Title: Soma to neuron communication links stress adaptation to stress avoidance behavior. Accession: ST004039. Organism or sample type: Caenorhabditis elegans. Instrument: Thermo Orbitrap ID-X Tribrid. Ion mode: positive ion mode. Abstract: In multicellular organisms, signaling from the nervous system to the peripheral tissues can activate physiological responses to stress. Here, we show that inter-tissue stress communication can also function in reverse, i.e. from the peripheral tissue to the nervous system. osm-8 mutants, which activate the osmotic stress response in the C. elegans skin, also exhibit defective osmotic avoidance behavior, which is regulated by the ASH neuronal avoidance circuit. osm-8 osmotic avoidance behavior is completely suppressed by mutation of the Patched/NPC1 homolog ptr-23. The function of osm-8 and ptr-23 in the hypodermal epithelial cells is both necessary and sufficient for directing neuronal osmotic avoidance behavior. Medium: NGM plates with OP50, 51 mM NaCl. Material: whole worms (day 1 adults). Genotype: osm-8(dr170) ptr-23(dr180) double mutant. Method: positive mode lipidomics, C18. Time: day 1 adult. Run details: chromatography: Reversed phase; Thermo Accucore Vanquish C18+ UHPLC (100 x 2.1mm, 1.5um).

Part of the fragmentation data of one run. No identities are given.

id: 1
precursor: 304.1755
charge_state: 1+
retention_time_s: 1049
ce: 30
Mz: [65.0326,77.2668,80.5574,85.6140,90.9911,101.0593,201.4479]
relInt: [96,89,88,100,82,94,92]

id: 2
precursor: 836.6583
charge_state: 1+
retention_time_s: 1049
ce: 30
Mz: [92.9625,184.0737,796.0883,836.6578]
relInt: [5,15,2,100]

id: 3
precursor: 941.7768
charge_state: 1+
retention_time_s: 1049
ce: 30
Mz: [113.0600,158.0822,218.1024,380.4279,390.4652,807.0377]
relInt: [38,100,84,28,31,32]

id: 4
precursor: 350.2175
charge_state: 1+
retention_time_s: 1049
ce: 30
Mz: [58.5458,94.7238]
relInt: [100,97]

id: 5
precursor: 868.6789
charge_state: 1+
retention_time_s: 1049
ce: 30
Mz: [124.9997,184.0733,356.8629,622.3248,868.6844]
relInt: [2,100,1,2,100]

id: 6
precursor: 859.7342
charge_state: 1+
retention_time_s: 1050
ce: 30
Mz: [90.1118,100.0203,130.1037,131.0675,144.8410,184.0741,484.4920]
relInt: [25,26,30,28,40,100,29]

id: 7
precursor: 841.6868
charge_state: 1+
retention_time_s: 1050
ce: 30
Mz: [128.0411,184.0735,237.1818,548.7102,552.7477]
relInt: [51,100,59,55,60]

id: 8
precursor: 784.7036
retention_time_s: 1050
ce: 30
Mz: [84.6630,88.1120,92.1584,99.4951,164.0090,184.0733]
relInt: [6,100,5,5,6,24]

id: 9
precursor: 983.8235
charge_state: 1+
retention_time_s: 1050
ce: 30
Mz: [137.9246,179.2186,383.9987,916.2487]
relInt: [97,88,100,96]

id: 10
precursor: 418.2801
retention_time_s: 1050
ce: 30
Mz: [59.0604,74.0964,88.1120,102.1276,191.8146,391.3334]
relInt: [90,34,100,34,33,32]

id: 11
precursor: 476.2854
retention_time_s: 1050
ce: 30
Mz: [72.0547,88.1119,91.9684,102.1283,401.3650,434.8630]
relInt: [43,100,47,56,41,45]

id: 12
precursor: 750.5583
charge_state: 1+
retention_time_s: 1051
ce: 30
Mz: [88.1119,99.0428,686.7457,736.8494]
relInt: [100,2,3,3]

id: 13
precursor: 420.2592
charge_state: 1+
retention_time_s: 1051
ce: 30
Mz: [58.4674,59.0603,129.6226,242.4089,244.8588,260.5605,289.8088]
relInt: [72,100,62,68,74,79,69]

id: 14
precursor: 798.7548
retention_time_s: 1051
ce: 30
Mz: [102.1276,184.0729,238.2543,250.2522,251.2578,618.6252]
relInt: [66,45,18,100,24,18]

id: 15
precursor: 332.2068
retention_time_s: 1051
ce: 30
Mz: [88.1120,136.2459,216.3917]
relInt: [100,60,54]

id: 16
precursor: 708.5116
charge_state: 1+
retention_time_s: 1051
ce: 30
Mz: [106.9695,439.2045,495.2661,551.3296,607.3892,663.4565]
relInt: [8,14,81,100,65,33]

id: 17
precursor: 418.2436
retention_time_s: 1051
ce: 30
Mz: [59.0402,74.0965,88.1123,99.0436,112.9379]
relInt: [29,40,100,36,32]

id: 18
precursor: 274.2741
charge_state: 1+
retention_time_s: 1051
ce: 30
Mz: [113.0594,193.1231,239.1276,269.2187,274.2742]
relInt: [16,18,22,17,100]

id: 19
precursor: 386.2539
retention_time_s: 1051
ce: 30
Mz: [55.4614,66.3451,69.1184,88.1118,109.0650,117.3487,350.5954]
relInt: [16,16,14,100,18,16,17]

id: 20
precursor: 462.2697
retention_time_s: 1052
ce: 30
Mz: [67.1552,88.1121,90.7911,97.4441,102.1275,134.1822,344.3562,361.5382]
relInt: [24,100,29,27,55,25,33,25]

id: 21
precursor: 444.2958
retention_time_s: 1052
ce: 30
Mz: [59.0603,88.1119,102.1280,221.7422]
relInt: [28,100,33,22]

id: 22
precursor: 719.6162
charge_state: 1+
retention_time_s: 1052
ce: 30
Mz: [79.9581,129.9818,539.8565,719.6170]
relInt: [6,4,4,100]

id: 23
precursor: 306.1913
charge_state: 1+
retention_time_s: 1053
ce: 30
Mz: [54.7267,67.4946,85.5803,99.6054,138.3331,160.9115]
relInt: [88,100,84,94,88,80]

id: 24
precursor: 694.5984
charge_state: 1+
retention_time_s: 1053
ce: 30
Mz: [78.5128,90.2651,300.1426,692.3262]
relInt: [84,76,87,100]

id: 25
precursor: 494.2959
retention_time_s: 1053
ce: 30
Mz: [59.0604,63.9864,88.1124,102.1274]
relInt: [100,59,96,72]

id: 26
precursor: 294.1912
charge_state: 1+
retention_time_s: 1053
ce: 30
Mz: [77.4573,107.7973,113.1825,124.2537,134.0759,212.6433,221.1178]
relInt: [80,89,84,96,83,91,100]

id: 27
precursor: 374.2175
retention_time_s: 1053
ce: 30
Mz: [67.0833,74.0968,88.1119,102.1280,237.8297,262.1056]
relInt: [40,39,100,35,38,33]

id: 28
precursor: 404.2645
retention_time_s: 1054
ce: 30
Mz: [59.0603,88.1118,113.9056,381.0164]
relInt: [30,100,21,26]

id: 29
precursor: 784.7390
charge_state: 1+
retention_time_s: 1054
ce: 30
Mz: [88.1120,184.0732,191.8821,628.8367]
relInt: [70,100,35,44]

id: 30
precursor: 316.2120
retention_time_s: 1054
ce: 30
Mz: [55.5492,84.4446,88.1119,102.0914,147.8001,316.2086]
relInt: [62,60,81,100,64,73]

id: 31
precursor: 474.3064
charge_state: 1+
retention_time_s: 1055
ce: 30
Mz: [59.0603,63.0653,83.0458,88.1122,146.9109,294.0989]
relInt: [45,31,30,100,29,30]

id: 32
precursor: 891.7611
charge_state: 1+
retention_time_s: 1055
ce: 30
Mz: [184.0736,331.7098,666.6448]
relInt: [100,51,54]

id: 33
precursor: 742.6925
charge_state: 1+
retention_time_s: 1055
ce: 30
Mz: [89.0075,97.0650,113.0600,173.0819,410.9021,660.5880]
relInt: [52,45,100,67,50,64]

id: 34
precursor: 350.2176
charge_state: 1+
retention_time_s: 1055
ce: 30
Mz: [66.6056,94.6319,167.5962,202.8269,243.4235,280.6262]
relInt: [100,88,84,90,87,95]

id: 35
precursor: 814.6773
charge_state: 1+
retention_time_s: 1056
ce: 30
Mz: [181.8741,184.0741,250.2528,325.3628,722.9211]
relInt: [18,100,47,20,22]

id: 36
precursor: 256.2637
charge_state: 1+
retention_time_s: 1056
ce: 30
Mz: [59.9026,193.1237,194.0109,256.2638]
relInt: [10,10,15,100]

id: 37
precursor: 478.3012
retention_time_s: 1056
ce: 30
Mz: [59.0604,88.1119,102.1281,448.0515]
relInt: [3,100,3,3]

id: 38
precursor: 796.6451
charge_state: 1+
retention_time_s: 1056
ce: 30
Mz: [184.0736,250.2534,329.0077,464.1732]
relInt: [42,100,24,25]

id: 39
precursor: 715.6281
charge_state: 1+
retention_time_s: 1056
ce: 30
Mz: [113.0598,236.4372,253.2112]
relInt: [87,85,100]

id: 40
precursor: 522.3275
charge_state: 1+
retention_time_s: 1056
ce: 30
Mz: [61.4722,88.1119,102.1277,148.5744]
relInt: [29,100,45,34]

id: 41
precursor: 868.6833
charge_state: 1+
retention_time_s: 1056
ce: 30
Mz: [178.9362,184.0732,418.0690,573.1157,669.7794,868.6894]
relInt: [11,95,12,12,14,100]

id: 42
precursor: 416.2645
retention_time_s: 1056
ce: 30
Mz: [88.1122,102.1275,119.0850,227.9471]
relInt: [100,33,32,22]

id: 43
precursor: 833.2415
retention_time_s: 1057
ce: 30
Mz: [149.0448,184.0733,185.0769,221.0848,239.0954,285.0100,299.0610,300.0612,355.0699,356.0709]
relInt: [6,100,15,6,6,4,10,4,15,10]

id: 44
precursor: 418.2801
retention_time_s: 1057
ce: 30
Mz: [59.0604,88.1118,102.1281,327.3024]
relInt: [42,100,24,20]

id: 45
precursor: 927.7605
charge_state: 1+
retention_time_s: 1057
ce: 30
Mz: [338.0800,416.1954,617.2128]
relInt: [87,95,100]

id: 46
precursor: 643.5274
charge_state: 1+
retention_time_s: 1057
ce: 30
Mz: [89.0595,133.0859,184.0767,480.3122,499.2349,568.3246,643.5268]
relInt: [12,16,10,11,9,9,100]

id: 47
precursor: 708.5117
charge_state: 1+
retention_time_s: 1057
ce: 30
Mz: [107.0326,439.2006,495.2649,551.3268,607.3901,663.4547]
relInt: [11,11,84,100,73,25]

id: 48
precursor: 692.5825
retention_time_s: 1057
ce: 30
Mz: [81.0701,85.0643,88.1119,102.1041,271.1059,407.3102,409.3323,531.4628,573.4908,692.5746]
relInt: [33,26,34,21,24,25,49,22,39,100]

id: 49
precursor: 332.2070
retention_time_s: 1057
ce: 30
Mz: [77.7653,88.1121,104.6459,135.7158,169.0851]
relInt: [47,100,47,49,51]

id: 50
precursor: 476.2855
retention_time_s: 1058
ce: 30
Mz: [59.0605,61.0095,88.1118,99.0022,178.2259]
relInt: [50,47,100,50,48]

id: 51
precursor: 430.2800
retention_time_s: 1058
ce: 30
Mz: [84.8258,86.2937,88.1122,95.0587,116.3812,172.7025,251.6364]
relInt: [20,19,100,22,20,19,20]

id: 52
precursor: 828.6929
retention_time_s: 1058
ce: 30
Mz: [101.8356,113.0594,177.4325,184.0736]
relInt: [36,30,30,100]

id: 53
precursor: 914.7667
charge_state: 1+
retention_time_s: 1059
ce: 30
Mz: [99.8914,142.9262,156.0641,158.0817,184.0720,218.1012]
relInt: [26,26,24,100,28,46]

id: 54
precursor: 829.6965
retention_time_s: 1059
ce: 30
Mz: [95.0857,97.1014,109.1017,123.1176,124.9995,135.1169,140.0352,172.0600,184.0733,217.1932]
relInt: [4,1,2,2,2,2,1,7,100,1]

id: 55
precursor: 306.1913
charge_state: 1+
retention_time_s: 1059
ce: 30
Mz: [51.6590,56.7304,66.0388,81.6079,86.9790,91.4218,110.8527,141.5002,165.4861,189.5921]
relInt: [100,93,82,83,85,89,76,98,86,89]

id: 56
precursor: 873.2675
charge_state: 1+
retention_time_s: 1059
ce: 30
Mz: [140.9217,184.0738,423.7866,438.3655,790.5693]
relInt: [76,81,73,73,100]

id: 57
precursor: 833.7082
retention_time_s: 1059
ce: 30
Mz: [149.0450,184.0732,185.0770,221.0848,225.0435,239.0948,299.0623,355.0697,356.0699,357.0690]
relInt: [7,100,14,8,8,11,12,20,16,9]

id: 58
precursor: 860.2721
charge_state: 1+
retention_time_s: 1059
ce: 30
Mz: [110.1972,128.5176,184.0741,195.7428,259.5819]
relInt: [35,37,100,34,36]

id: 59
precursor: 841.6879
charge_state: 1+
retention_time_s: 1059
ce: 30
Mz: [184.0737,321.3051,785.5714]
relInt: [100,47,50]

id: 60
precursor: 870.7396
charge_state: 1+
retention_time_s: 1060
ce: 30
Mz: [184.0726,248.0815,437.3731,583.2454,635.0427]
relInt: [100,43,51,46,52]

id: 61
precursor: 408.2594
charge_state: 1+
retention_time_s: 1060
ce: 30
Mz: [89.0595,97.0646,99.0435,405.3046]
relInt: [81,100,81,69]

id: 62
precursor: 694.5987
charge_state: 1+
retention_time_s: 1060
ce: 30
Mz: [252.9168,291.9235]
relInt: [100,94]

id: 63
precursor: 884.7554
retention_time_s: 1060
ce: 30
Mz: [102.1276,184.0726,422.0991,438.9676,565.4083,702.6338]
relInt: [100,21,13,14,15,19]

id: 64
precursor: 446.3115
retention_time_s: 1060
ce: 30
Mz: [88.1119,102.1275,123.0806,214.9279]
relInt: [100,34,20,15]

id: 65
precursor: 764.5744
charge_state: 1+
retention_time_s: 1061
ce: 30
Mz: [81.8695,102.1275,284.7220,578.2130]
relInt: [7,100,8,9]

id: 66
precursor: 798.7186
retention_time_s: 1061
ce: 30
Mz: [88.1119,98.9359,184.0741,238.2531,250.2528,251.2548,268.2642,368.3897,600.6016,618.6179]
relInt: [100,2,9,4,63,4,7,3,3,9]

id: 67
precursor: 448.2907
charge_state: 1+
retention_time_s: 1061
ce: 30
Mz: [59.0603,74.0962,88.1119,95.7873]
relInt: [10,11,100,9]

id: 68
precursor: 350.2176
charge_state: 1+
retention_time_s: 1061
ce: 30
Mz: [50.4411,60.4783,66.4758,70.2811,95.1054,232.2596,232.2908]
relInt: [81,100,84,87,89,99,84]

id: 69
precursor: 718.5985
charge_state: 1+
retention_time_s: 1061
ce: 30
Mz: [184.0730,382.2539,419.3165,423.3440,555.7836,599.5021]
relInt: [54,42,82,69,34,100]

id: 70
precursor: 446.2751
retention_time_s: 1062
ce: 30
Mz: [60.1397,63.8276,82.4762,88.1121,102.1278,176.4259,350.0818]
relInt: [22,18,18,100,35,17,20]

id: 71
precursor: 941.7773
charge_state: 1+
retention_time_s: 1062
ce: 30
Mz: [99.7801,152.4311,158.0809,576.4623,770.7441]
relInt: [97,93,100,92,89]

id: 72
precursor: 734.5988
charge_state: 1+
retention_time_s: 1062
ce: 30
Mz: [93.9389,207.2339,593.5891,674.5846,734.5997]
relInt: [2,2,7,11,100]

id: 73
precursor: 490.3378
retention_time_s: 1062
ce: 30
Mz: [56.1978,56.7087,59.0604,66.7153,67.5879,88.1120,92.7907,96.5983,102.1280,281.4091]
relInt: [22,20,32,18,19,100,20,19,24,23]

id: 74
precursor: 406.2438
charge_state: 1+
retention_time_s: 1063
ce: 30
Mz: [88.1119,102.1279,146.8153,148.9291]
relInt: [100,34,44,37]

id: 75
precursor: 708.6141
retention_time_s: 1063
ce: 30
Mz: [439.2022,463.5651,495.2675,551.3262,552.3311,607.3902,608.3983,663.4568]
relInt: [16,10,98,100,14,68,15,35]

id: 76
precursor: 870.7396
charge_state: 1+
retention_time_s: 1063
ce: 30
Mz: [184.0737,213.6882,218.4545,260.0444,287.3549,410.5620]
relInt: [100,45,56,50,53,58]

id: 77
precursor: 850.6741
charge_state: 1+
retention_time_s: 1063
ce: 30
Mz: [184.0733,709.6110,717.9304,850.6730]
relInt: [2,1,1,100]

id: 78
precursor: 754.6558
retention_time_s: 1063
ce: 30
Mz: [127.1927,133.5501,141.9693,184.0740,493.4627]
relInt: [82,75,70,100,72]

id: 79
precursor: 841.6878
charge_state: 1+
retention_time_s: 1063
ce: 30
Mz: [184.0735,499.0792,561.2342]
relInt: [100,27,32]

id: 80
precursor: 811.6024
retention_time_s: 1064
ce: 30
Mz: [164.0081,238.2527,239.2558,250.2529,251.2564,268.2624,619.6208,630.6143,631.6234,633.6400]
relInt: [7,18,7,100,38,7,5,10,20,7]

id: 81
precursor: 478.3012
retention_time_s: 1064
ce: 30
Mz: [54.7965,88.1119,121.6588,250.0873,298.9666]
relInt: [3,100,3,3,4]

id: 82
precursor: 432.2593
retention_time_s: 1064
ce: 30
Mz: [58.4869,76.4156,76.7890,88.1120,148.7320,159.0649,355.2920]
relInt: [16,15,15,100,14,18,16]

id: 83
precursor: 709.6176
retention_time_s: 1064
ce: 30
Mz: [102.1275,102.9418,237.7543,448.7711,496.2687,552.3339,602.7972,608.3949,664.4552]
relInt: [100,21,17,19,52,63,18,51,27]

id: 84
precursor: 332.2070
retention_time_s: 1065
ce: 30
Mz: [53.6209,59.3415,88.1121,97.6809,116.5682,166.6868,261.1556,299.0551]
relInt: [44,60,100,50,52,60,49,46]

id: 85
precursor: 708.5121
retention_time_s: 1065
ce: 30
Mz: [290.8714,476.1115,495.2653,551.3296,607.3892,663.4575,681.1315]
relInt: [11,14,90,100,92,30,13]

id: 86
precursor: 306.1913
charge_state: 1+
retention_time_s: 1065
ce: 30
Mz: [57.4084,81.2878,120.1457]
relInt: [100,99,99]

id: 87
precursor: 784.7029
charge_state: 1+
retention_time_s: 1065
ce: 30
Mz: [168.0398,184.0733,375.9825,698.1909,740.2382]
relInt: [27,100,33,26,28]

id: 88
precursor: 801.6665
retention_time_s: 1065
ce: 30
Mz: [99.7411,113.0600,158.7066,184.0733]
relInt: [6,5,6,100]

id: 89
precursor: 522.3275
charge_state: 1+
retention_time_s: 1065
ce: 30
Mz: [88.1122,102.1271,136.8798,185.1401,213.8942,442.4418]
relInt: [100,40,35,38,33,36]

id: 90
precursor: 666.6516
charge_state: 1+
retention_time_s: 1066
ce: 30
Mz: [88.0750,102.1276,248.2538,250.2538,381.3022]
relInt: [22,35,25,100,29]

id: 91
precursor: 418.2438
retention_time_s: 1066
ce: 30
Mz: [59.0601,74.0964,88.1121,102.1272,170.0902]
relInt: [40,34,100,43,30]

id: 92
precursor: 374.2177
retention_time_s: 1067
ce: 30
Mz: [51.9488,75.0439,88.1119,214.0334]
relInt: [28,25,100,27]

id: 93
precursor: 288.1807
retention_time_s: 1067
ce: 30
Mz: [88.0756,106.0861,227.2029]
relInt: [29,100,14]

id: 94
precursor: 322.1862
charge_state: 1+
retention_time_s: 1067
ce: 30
Mz: [55.5821,87.7565,91.7704]
relInt: [97,100,92]

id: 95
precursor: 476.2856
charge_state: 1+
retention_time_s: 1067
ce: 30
Mz: [59.0604,88.1119,102.1278,315.0191,422.0667]
relInt: [45,100,51,38,41]

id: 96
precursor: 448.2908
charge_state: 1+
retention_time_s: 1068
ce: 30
Mz: [61.2085,65.4751,88.1117,95.6840,152.2083,322.7554,393.5834]
relInt: [14,13,100,14,13,13,12]

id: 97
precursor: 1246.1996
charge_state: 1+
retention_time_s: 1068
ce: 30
Mz: [142.8871,146.1008,238.2536,250.2532,268.2643,417.2899,590.5892,602.5942,620.5915]
relInt: [7,8,10,100,17,7,14,9,7]

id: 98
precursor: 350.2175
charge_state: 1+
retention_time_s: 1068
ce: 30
Mz: [69.1696,80.2466,347.4720]
relInt: [100,83,87]

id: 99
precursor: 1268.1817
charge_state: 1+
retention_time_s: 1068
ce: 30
Mz: [155.9694,292.2432,360.7772,630.5800,631.5834,632.5851,660.5885,661.5941]
relInt: [6,6,6,100,91,6,90,82]

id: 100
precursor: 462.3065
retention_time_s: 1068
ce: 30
Mz: [59.0604,88.1120,102.1274,262.2728]
relInt: [35,100,65,26]
